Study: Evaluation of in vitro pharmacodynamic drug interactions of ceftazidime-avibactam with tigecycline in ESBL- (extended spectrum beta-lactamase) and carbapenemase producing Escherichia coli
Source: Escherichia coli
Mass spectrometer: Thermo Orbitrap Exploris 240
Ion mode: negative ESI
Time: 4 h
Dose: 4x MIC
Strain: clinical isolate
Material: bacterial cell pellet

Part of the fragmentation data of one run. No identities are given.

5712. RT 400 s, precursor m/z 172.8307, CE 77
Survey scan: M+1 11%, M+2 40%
mz;RA
41.847;1
46.333;2
52.231;2
154.948;7
172.831;100

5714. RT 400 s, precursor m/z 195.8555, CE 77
mz;RA
61.988;100

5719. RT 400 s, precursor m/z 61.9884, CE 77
mz;RA
45.994;7
61.988;100

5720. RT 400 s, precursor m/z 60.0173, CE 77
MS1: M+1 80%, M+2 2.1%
mz;RA
60.017;100

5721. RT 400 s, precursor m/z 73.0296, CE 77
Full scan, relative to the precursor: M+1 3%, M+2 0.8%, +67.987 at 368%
mz;RA
50.397;3
73.030;100

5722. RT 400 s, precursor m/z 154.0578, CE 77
mz;RA
48.000;100
79.007;5

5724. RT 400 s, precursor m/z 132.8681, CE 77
mz;RA
75.040;3
77.008;3
132.868;100

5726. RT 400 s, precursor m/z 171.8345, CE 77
mz;RA
46.693;41
72.556;42
93.833;42
126.143;34
128.854;43
171.835;100

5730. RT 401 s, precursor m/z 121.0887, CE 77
mz;RA
72.871;2
121.089;100

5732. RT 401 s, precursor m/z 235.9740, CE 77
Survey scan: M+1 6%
mz;RA
59.014;100
84.116;19
148.155;17
211.144;18

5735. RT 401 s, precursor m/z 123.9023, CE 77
mz;RA
40.594;7
45.401;7
87.498;7
99.882;7
123.902;100

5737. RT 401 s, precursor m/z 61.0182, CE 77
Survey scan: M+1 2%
mz;RA
61.018;100
